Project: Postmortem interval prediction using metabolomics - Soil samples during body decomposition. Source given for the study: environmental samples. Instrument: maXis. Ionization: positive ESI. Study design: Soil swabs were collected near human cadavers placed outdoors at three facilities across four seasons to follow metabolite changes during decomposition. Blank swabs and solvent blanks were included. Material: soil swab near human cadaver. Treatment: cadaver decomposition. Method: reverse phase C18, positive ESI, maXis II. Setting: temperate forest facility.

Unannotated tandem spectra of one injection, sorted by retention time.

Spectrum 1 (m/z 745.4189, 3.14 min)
strong (>30%): 745.4142
medium (5-30%): 429.1456 430.1479 407.1884 337.0854 419.2002 459.1807
weak (<5%): 211.1067 180.0500 137.0427 177.1103 258.2160 439.1913 462.2902

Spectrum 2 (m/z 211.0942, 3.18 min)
strong (>30%): 211.0917 149.0560
medium (5-30%): 105.0346 193.0865 150.0531 192.1055 91.0266 193.1169 81.0382 106.0306 108.0855 194.1258 122.0636 153.0771

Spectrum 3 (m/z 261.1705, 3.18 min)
strong (>30%): 183.1352 245.1414 243.1522
medium (5-30%): 133.0892 207.1406 93.0724 123.0863 227.1747 261.1680 226.1619 243.1095 105.0343 190.0940 111.1049

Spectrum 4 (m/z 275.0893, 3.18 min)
strong (>30%): 107.0474 169.0474
medium (5-30%): 185.1150 108.0335 193.0082 266.0542 159.1148 155.0504 233.1211 256.1514 248.9612 192.0282 177.1174 273.0927

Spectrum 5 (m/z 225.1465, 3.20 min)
strong (>30%): 225.1443
medium (5-30%): 209.1509 207.1386 167.1430 168.1386 127.1158 166.1250 209.1168 207.0585 214.0168 127.0413 173.1245 183.1404 105.0313

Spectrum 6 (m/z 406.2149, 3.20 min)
strong (>30%): 406.2125 389.1744 179.0708 101.0639 161.0975 387.1641 89.0401 219.1052 99.0431 369.0789 165.1253 222.0706 319.1949 181.0285

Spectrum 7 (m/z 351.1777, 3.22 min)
strong (>30%): 351.1780
medium (5-30%): 349.1620 349.2037
weak (<5%): 121.0689 333.1629 349.1007 334.2055 189.1397 199.0797 251.1348 265.1385 347.7577 305.1374 204.0900

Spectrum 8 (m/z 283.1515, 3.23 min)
strong (>30%): 283.1529
medium (5-30%): 105.0357 265.2467 265.1472 267.1576 201.0835 99.0455 180.1058 157.0514 163.1440 181.0384 265.1813 260.9656 247.1550

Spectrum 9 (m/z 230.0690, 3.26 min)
strong (>30%): 105.0319 215.0213 230.0719 197.0130 150.0611 212.1004 207.0579
medium (5-30%): 149.0603 179.0047 225.0638 160.9805 214.9917 105.0041 213.1046

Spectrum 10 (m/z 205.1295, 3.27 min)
strong (>30%): 205.1276
medium (5-30%): 147.0436 166.0885 133.0807 187.1130 189.0966 109.0275
weak (<5%): 178.1217

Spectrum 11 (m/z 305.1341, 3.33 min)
strong (>30%): 305.1349
medium (5-30%): 285.0639 303.1154 227.1263 201.0904 287.1742 269.2090
weak (<5%): 223.1979 303.1556 241.1095 247.0754 196.0963 183.0858 157.0809

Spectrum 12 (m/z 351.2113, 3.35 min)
strong (>30%): 351.2131
medium (5-30%): 349.1562
weak (<5%): 333.2073 349.1075 235.0979 257.1570 213.1756 165.0886 333.1321 181.0329 135.0693 348.1680 255.1333 335.1840
